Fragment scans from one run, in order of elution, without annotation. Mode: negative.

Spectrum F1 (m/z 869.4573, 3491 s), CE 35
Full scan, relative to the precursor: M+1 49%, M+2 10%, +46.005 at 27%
409.0598:6
441.5101:8
457.2971:4
469.6937:3
487.4932:3
489.5328:27
499.3810:10
501.6784:2
511.4656:10
529.4450:4
531.4692:23
559.3921:5
599.5884:16
603.4788:8
627.5114:12
645.4781:8
647.4410:15
689.5267:100
707.5867:7
783.5172:4
809.6671:3
823.2318:2
825.5851:9
851.4771:3

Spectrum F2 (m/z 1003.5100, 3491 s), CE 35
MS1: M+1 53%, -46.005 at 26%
497.2940:47
677.3821:52
827.3508:52
828.5547:100
942.5660:48
956.5256:64

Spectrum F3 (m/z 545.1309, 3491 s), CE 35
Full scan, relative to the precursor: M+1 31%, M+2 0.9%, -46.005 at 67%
269.0665:23
499.1920:100

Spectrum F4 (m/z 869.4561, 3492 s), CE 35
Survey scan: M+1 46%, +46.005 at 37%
409.3586:6
441.4532:16
457.4433:8
469.3583:3
487.4007:5
489.4530:26
499.4000:5
511.4871:16
531.4326:27
559.5198:12
571.5602:6
599.4067:16
603.3215:6
627.6022:6
645.4266:7
647.4218:10
671.3821:3
689.5146:100
707.5646:8
824.4710:4
825.4642:8
851.4681:2

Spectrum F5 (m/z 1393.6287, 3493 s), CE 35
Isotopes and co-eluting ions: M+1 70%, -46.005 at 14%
781.6739:8
809.5639:10
815.4365:9
835.6216:7
877.4885:15
881.3253:7
925.5682:7
967.6093:13
991.2533:7
1008.4221:11
1025.5701:17
1032.3584:6
1043.6327:24
1050.4902:12
1051.4645:8
1169.6483:8
1187.5162:30
1189.0839:6
1205.5721:48
1229.6179:23
1231.4700:16
1244.6917:11
1247.3202:57
1247.9778:6
1288.9095:24
1289.6710:34
1291.8204:7
1315.7234:9
1332.4344:7
1333.6299:37
1347.7522:17
1348.7399:17
1349.7004:21
1350.4695:20
1351.5383:100
1375.3545:29

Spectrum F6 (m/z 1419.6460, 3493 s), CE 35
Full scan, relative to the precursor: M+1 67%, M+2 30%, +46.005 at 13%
749.6930:6
817.4688:6
859.2615:11
863.4991:13
877.4572:22
881.6162:8
895.4688:5
919.3545:10
923.3761:9
967.4324:15
1007.3704:14
1009.3724:10
1025.5444:28
1027.5522:9
1043.5204:13
1051.5696:8
1067.6045:17
1069.2910:5
1075.4351:5
1085.4485:9
1093.4779:22
1135.5217:12
1153.5627:36
1171.4810:100
1189.6191:55
1195.4866:11
1207.5295:5
1213.4229:79
1231.5917:89
1249.5518:9
1255.4540:10
1273.4321:48
1315.3943:9
1359.5441:18
1377.4868:58
1401.5022:84

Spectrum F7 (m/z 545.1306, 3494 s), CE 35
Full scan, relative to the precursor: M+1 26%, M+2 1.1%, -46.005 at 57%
269.1075:24
499.2034:100

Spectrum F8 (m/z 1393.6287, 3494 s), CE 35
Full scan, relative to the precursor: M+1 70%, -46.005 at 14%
791.5325:7
809.2188:6
817.5948:11
836.5446:7
877.6006:20
967.6111:22
990.8724:9
1008.9415:10
1025.5453:16
1026.4939:7
1033.2466:12
1043.5460:14
1051.5116:10
1169.5273:16
1187.5551:43
1188.6082:40
1204.9272:7
1205.5332:100
1206.4556:44
1223.5741:9
1229.5981:25
1230.6689:9
1231.5977:9
1247.4697:71
1248.5479:52
1289.2539:18
1290.2244:27
1291.7109:7
1333.4976:41
1334.4727:27
1349.4609:9
1350.9808:11
1351.6082:75
1352.7288:69
1375.2949:24
1376.5083:17

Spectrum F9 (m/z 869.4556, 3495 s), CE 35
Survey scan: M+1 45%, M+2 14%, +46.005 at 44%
457.4448:4
469.4056:4
489.4197:23
511.2965:7
531.5516:22
539.5130:2
559.6722:6
597.3766:3
599.5166:28
603.5153:8
627.4665:9
645.4282:3
647.5501:5
689.5653:100
707.6772:12
711.7267:2
765.0092:4
783.5709:4
832.8791:3
838.6357:3
851.2075:5

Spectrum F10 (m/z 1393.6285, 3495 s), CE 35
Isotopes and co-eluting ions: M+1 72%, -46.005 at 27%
797.2645:7
817.3841:7
870.0054:7
877.0852:15
877.8376:20
907.3127:6
923.4911:7
967.4977:23
1009.3903:7
1025.0986:8
1033.3352:10
1043.4760:10
1058.4956:10
1167.6301:7
1169.4260:13
1186.4827:14
1187.6567:45
1205.4841:69
1206.1643:7
1226.4773:9
1229.6473:21
1231.4810:14
1243.1835:8
1246.7739:30
1247.4734:100
1289.1476:28
1289.7830:17
1332.5653:25
1333.6560:73
1347.5178:53
1348.7496:79
1349.7695:57
1350.8793:78
1351.6440:94
1374.4432:15
1375.4307:29

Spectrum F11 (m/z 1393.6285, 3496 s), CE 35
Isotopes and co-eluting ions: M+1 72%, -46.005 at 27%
877.4323:33
924.3921:17
949.1383:11
967.6156:44
968.5726:14
992.5192:14
1009.3271:30
1025.6132:12
1033.4518:21
1051.4215:11
1052.3883:11
1085.8499:11
1169.6608:16
1170.6781:15
1187.5531:66
1188.5647:38
1205.5166:67
1206.6743:37
1229.3652:16
1231.6293:11
1247.5411:81
1248.4607:32
1289.2987:16
1290.3455:33
1291.7765:19
1310.7350:14
1333.3811:57
1334.6042:36
1347.5941:14
1348.8650:19
1349.5845:13
1350.5502:18
1351.4336:100
1352.6714:75
1375.4816:42
1376.5951:20

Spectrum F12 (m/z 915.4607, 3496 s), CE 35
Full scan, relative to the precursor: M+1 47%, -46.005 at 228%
473.4019:79
551.2718:86
646.2858:45
717.5261:89
771.2160:47
777.6492:27
819.5444:100
879.6181:82
897.5656:72

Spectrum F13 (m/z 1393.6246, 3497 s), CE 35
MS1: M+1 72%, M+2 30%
779.6315:9
809.6796:10
817.5143:12
859.5608:9
877.5772:25
881.5094:17
918.8652:8
925.3698:10
967.4438:24
1009.4215:21
1025.4220:24
1033.4075:8
1043.4781:9
1050.2080:14
1085.4385:9
1168.9728:12
1169.6453:14
1186.9900:11
1187.6296:53
1205.4882:73
1229.4741:10
1230.8313:11
1231.5830:9
1247.5791:87
1285.6646:9
1288.8423:9
1289.5260:50
1332.5646:10
1333.6041:76
1347.5693:55
1348.6224:66
1349.6155:40
1350.8210:55
1351.6851:100
1374.4077:8
1375.4358:16

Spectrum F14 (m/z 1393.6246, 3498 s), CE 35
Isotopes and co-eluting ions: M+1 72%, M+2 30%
791.5374:8
835.5328:18
877.4930:19
878.6542:13
925.0013:8
967.4337:11
1009.3558:14
1010.5730:11
1025.4551:7
1043.4274:8
1044.5703:8
1051.5494:26
1086.3169:8
1169.3645:10
1170.5310:8
1172.4297:8
1187.4916:27
1188.5996:18
1205.5543:33
1206.5222:38
1229.3093:18
1230.4423:14
1247.5164:78
1248.5000:50
1289.4828:31
1290.4634:15
1291.6307:7
1309.3683:8
1333.3540:35
1334.0105:7
1334.6639:43
1348.7749:8
1351.4792:100
1352.6600:55
1374.8130:14
1375.6359:20

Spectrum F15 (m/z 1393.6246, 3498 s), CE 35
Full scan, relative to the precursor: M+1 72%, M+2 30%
684.7200:9
792.6646:15
800.6050:8
818.2845:20
836.7024:14
878.7035:12
920.4154:12
962.9855:17
968.3379:24
992.4467:14
1027.6328:13
1034.7046:32
1044.0802:20
1050.4338:8
1051.4965:16
1052.3774:8
1187.5176:13
1188.7739:26
1189.7817:29
1206.3734:52
1207.5322:30
1230.2360:33
1247.8141:21
1248.6306:60
1249.6992:16
1289.4186:9
1290.6686:52
1291.5736:32
1300.9458:14
1334.8407:30
1335.6008:19
1351.6775:26
1352.5125:100
1353.3431:16
1375.4617:10
1380.0083:11

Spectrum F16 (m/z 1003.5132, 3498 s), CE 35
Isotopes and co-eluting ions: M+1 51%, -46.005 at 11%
567.3806:36
636.7717:13
770.5555:38
812.3269:100
860.2683:24
916.5710:25
966.2209:62
986.6251:76

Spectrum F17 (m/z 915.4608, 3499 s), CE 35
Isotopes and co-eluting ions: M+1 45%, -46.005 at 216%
397.1515:11
647.5106:26
665.5797:44
699.1803:41
717.4703:33
801.3247:32
819.7164:28
839.3787:10
855.5376:100

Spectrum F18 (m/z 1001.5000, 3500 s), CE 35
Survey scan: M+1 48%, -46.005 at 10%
320.1928:40
542.4984:33
543.3013:63
710.5474:25
750.3262:27
792.4812:33
839.5540:63
939.4344:100
940.5430:79
943.7330:17
959.4832:33
981.5439:83
982.6321:92

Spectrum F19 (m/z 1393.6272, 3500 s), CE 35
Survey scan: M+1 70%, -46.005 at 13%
586.8832:6
654.6836:7
810.1299:8
817.7029:5
877.5404:11
878.2898:12
879.5088:18
900.5463:6
919.0245:9
923.6060:7
950.4437:9
951.6761:6
968.5515:19
969.3810:8
1010.3922:12
1043.4423:9
1170.2078:13
1188.5710:41
1189.6211:10
1206.4059:59
1207.6521:28
1230.7721:11
1231.5100:12
1248.5289:87
1249.6416:49
1266.6508:6
1290.4689:30
1291.4547:7
1316.5483:10
1334.4763:37
1335.6315:9
1352.5542:100
1353.5857:27
1376.3723:21
1377.0627:12
1377.7920:14

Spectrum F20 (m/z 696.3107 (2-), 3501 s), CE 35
249.2521:9
279.2747:4
286.0244:4
299.3469:5
351.1030:5
352.5076:5
391.2100:5
410.1738:14
415.4263:6
431.1438:4
449.1989:23
450.2958:4
464.0010:3
471.4764:3
487.6589:5
561.4207:7
571.9895:5
591.9737:3
599.2319:5
633.3208:4
635.5479:6
649.5029:3
650.4742:5
652.0016:41
653.4528:11
659.1662:3
673.3086:100
674.2004:12
675.3727:8
677.4632:13
1245.2966:11
1245.9493:15
1287.8713:5
1291.6179:9
1333.3246:5
1347.6997:2

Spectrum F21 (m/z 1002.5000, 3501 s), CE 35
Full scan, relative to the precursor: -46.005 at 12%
869.9615:36
915.3986:61
964.5988:100
966.3254:80

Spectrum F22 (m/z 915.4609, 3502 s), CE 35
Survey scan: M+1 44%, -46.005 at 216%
448.0388:13
475.4954:37
519.4171:43
596.3162:21
611.5296:18
717.1467:33
770.8748:45
853.8514:98
865.5496:33
879.6666:100
883.1568:92
891.5180:69
896.8890:54

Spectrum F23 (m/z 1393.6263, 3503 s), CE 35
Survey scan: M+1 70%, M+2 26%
609.8951:8
785.5129:5
810.6522:13
827.5227:4
873.5204:3
877.5383:4
878.3835:6
879.4589:6
951.5189:9
967.3979:5
968.7449:19
992.4474:6
1034.0552:8
1044.5414:10
1052.4434:10
1068.1492:8
1160.6132:6
1188.6600:29
1189.5413:13
1192.0120:4
1205.8901:11
1206.7214:27
1207.5082:5
1230.4600:14
1248.0593:33
1248.7202:9
1290.4655:6
1316.7471:4
1317.4877:5
1333.9017:8
1334.5905:24
1335.6056:30
1352.6547:100
1353.5851:35
1376.7468:5
1377.6460:9

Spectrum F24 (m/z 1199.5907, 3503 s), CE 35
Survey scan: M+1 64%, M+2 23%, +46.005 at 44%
437.4141:5
457.3611:9
583.5135:3
615.4606:2
641.5908:3
703.4066:9
791.8932:5
849.6333:26
867.5638:4
885.5021:5
893.5477:3
903.5597:47
911.6285:22
921.7034:3
937.5037:100
938.5400:2
1035.8131:2
1037.4801:27
1053.6035:10
1181.5082:61
1182.1602:3

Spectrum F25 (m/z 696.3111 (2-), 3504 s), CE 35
261.1794:3
293.1760:2
352.2701:3
370.0656:2
407.2426:4
413.4253:5
446.2642:3
449.3835:9
450.1689:5
472.2001:5
495.5281:3
529.5900:3
533.4084:14
567.6439:6
599.8243:3
608.5414:3
611.4843:3
635.3383:4
645.2523:5
651.2795:4
652.3268:15
653.4651:9
673.2632:100
675.3170:8
678.2153:8
1287.9480:15
1346.5892:5

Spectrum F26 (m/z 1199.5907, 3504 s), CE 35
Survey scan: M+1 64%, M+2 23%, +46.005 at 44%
455.5269:3
457.5394:9
525.6630:2
571.2499:3
615.4695:6
703.5023:16
704.5811:3
721.5775:5
849.4292:28
850.6312:7
867.5131:7
880.6807:2
885.5887:3
893.5579:3
903.5007:52
904.5377:25
911.4781:35
912.6771:15
919.7366:2
937.5013:100
938.5886:44
1020.3311:2
1035.3868:4
1037.4949:31
1038.6118:18
1053.6426:11
1054.7917:3
1139.5269:2
1141.6903:2
1157.3253:3
1158.9059:3
1181.5383:67
1182.5016:25

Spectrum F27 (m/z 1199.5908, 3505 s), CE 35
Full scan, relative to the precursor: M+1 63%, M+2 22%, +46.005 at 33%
457.4500:4
539.3944:2
571.2648:2
615.2511:2
641.4218:5
703.5653:14
721.6537:5
741.4037:3
849.5972:34
867.5503:3
875.4979:4
885.5509:6
893.5616:8
903.4270:60
911.5916:21
919.5640:3
937.6272:100
1019.6451:2
1035.3757:6
1037.4756:29
1053.3333:6
1181.5411:69

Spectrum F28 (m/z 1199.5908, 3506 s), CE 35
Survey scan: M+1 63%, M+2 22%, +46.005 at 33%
435.0432:2
457.4524:11
458.1165:3
551.9044:3
571.5164:3
583.4409:2
615.4766:3
703.4655:13
704.5223:6
721.3950:4
741.4663:2
849.4237:27
850.5951:15
867.3766:3
885.3441:3
893.4109:3
903.4988:53
904.5262:25
911.5485:28
912.5229:27
919.6910:3
937.5199:100
938.6221:50
1035.7489:3
1037.5327:24
1038.5540:16
1053.5282:5
1054.6105:4
1181.4714:66
1182.4717:29

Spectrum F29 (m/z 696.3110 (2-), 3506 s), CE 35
430.3588:3
435.5881:5
449.0819:4
559.7371:6
591.5112:17
615.4255:11
623.4940:2
627.0296:5
632.0859:2
635.4454:10
636.7581:4
647.0402:12
651.3045:13
652.3848:29
653.6667:7
660.1688:3
666.2216:23
673.2792:100
675.2742:31
686.3568:2
1245.4926:6
1273.8586:11
1347.7841:4

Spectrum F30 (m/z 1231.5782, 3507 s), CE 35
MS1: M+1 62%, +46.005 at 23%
587.4985:3
719.5410:4
749.4996:4
763.4968:4
827.5174:2
863.5459:12
871.5958:4
877.5596:4
881.4913:12
899.5232:5
907.4767:5
923.4712:7
925.4316:12
949.5691:3
966.3418:3
967.4647:19
1007.6000:4
1009.4902:9
1024.7981:4
1025.5886:35
1043.0695:9
1043.6968:24
1051.5037:14
1061.4932:11
1067.3273:2
1069.3856:3
1085.5970:5
1129.5359:4
1147.6353:6
1170.6285:4
1171.6062:24
1187.7319:2
1189.4907:100

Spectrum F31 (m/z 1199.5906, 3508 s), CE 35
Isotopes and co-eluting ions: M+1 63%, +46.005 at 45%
437.3200:4
457.3407:7
553.2446:2
641.4188:4
703.4466:21
721.6841:5
849.4611:24
885.3392:3
893.6119:4
903.5591:49
911.7030:29
919.5404:3
937.4896:100
1019.4893:2
1037.5502:21
1053.5679:5
1181.4551:54

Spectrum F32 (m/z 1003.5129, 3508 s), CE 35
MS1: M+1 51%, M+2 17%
505.5019:51
551.8322:12
555.4851:33
634.1777:47
635.2031:16
799.9458:12
809.5078:25
871.3638:21
917.7118:13
942.5835:26
947.5835:39
961.4121:36
969.8993:11
981.6329:40
985.8224:100
987.6953:26

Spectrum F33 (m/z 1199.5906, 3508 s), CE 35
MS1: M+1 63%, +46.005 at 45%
437.2222:3
457.5110:8
458.4874:2
551.4946:3
642.2538:4
703.5125:10
704.4598:9
721.4608:3
742.3677:3
849.4531:34
850.6117:10
867.4185:5
868.4070:3
885.4269:7
886.3499:3
893.6686:3
903.5721:69
904.5463:19
911.4698:35
912.6588:16
913.6743:2
919.4963:6
937.5598:100
938.6243:59
1035.8459:3
1037.4651:33
1038.5027:19
1053.6069:5
1054.6547:5
1181.4866:53
1182.4409:30
1183.1135:3

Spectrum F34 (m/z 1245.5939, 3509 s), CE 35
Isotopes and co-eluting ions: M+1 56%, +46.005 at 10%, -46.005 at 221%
733.6903:7
891.4227:35
894.7695:3
901.2178:5
968.4218:4
984.0204:10
1002.5183:7
1041.6438:9
1055.7421:5
1082.6753:10
1083.4747:3
1087.6785:29
1088.6560:16
1117.6956:8
1141.9158:18
1184.1219:9
1185.6351:14
1189.3447:3
1196.7141:8
1197.8036:4
1200.5393:17
1204.6169:6
1212.4912:19
1213.5513:13
1214.4463:100
1215.5085:42
1218.4995:33
1225.4659:24
1226.4313:6
1227.6934:5
1230.5675:15
1231.5371:7

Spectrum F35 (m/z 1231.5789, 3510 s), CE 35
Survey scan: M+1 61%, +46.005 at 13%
673.6072:2
719.4948:3
749.5475:4
761.5385:2
767.5008:2
845.3973:3
863.4998:13
871.6609:3
877.2454:6
881.6210:18
899.6141:4
907.5791:3
923.5704:9
925.5022:13
949.4893:3
967.3535:24
989.7854:4
1007.4789:4
1009.5150:4
1024.6956:4
1025.6003:31
1042.8469:6
1043.6227:33
1051.6265:16
1060.6306:3
1061.5850:9
1067.3417:3
1069.6355:4
1085.3282:4
1129.7048:2
1147.5833:3
1170.5400:3
1171.4893:18
1188.6741:12
1189.5244:100
1201.7006:2

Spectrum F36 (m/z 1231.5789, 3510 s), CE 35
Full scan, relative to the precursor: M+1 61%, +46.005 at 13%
587.5324:6
719.5116:8
749.5366:5
863.5480:11
864.5883:5
881.5439:17
882.6016:8
899.2180:4
907.4513:4
923.4730:6
924.6639:4
925.5209:13
926.6724:4
967.3291:26
968.5259:10
1008.9773:5
1009.6560:6
1010.4495:5
1025.5112:38
1026.4393:26
1043.4771:46
1044.5984:17
1051.4441:20
1052.5015:11
1061.5911:10
1062.5768:4
1067.5417:5
1069.5032:5
1085.5100:10
1086.4885:5
1129.4917:7
1147.5493:7
1171.5408:19
1172.5992:14
1189.5098:100
1190.5254:58

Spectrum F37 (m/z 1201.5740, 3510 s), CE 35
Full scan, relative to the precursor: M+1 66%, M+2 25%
587.5959:4
719.5198:4
749.5507:5
763.4727:4
851.5422:5
863.3513:6
871.5436:12
881.4990:4
889.4432:3
904.4441:14
905.5981:3
907.4121:10
912.6970:3
913.6353:3
923.5936:7
925.4747:12
938.7156:18
939.6182:3
949.4417:6
967.4325:57
991.4171:3
995.5132:23
1009.6235:17
1013.4915:17
1031.5280:6
1037.6250:3
1038.6559:5
1039.7379:3
1051.4978:17
1055.3008:6
1099.5837:7
1117.3191:3
1141.6025:35
1158.9796:9
1159.5825:100
1182.5767:8

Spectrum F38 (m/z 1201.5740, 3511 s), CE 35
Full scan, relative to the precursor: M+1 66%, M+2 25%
473.3206:4
719.6400:3
749.3656:4
763.5629:7
851.4567:5
863.4742:6
871.3647:14
872.3370:4
877.5868:3
907.3999:11
908.4460:5
923.4950:6
925.5154:11
926.4882:7
939.6155:5
949.4688:5
959.6669:3
967.4470:65
968.5682:23
977.6169:5
995.4680:19
996.4200:9
1009.4718:14
1010.4628:6
1013.4064:16
1014.5458:5
1031.6163:8
1051.4906:19
1052.6514:8
1055.4900:7
1099.5757:5
1141.5796:34
1142.5863:14
1159.5497:100
1160.6154:58
1183.5745:4

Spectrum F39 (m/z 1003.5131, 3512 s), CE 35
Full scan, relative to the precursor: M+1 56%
503.1454:61
536.4728:55
833.9113:25
857.3347:49
918.4696:33
930.3014:83
957.2384:58
984.9402:100

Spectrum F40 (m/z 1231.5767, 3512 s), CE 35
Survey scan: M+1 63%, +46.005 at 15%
605.4524:2
719.6176:5
749.2618:3
763.4405:2
835.5234:2
845.3544:2
863.4449:8
871.5829:2
877.3550:4
880.8268:2
881.6049:16
899.2889:3
907.4164:5
923.4641:6
925.5912:14
966.8029:3
967.5635:10
989.7312:2
1009.3762:5
1025.4200:25
1043.3330:32
1050.8383:4
1051.6282:18
1061.5138:8
1069.3168:2
1085.4778:6
1129.4952:3
1147.5383:3
1170.6943:5
1171.6387:21
1189.4038:100

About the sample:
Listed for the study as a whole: food metagenome, blank sample
Acquired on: LTQ-FT (Thermo Fisher Scientific)
Run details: organism: food metagenome; food: Tofu
Dataset: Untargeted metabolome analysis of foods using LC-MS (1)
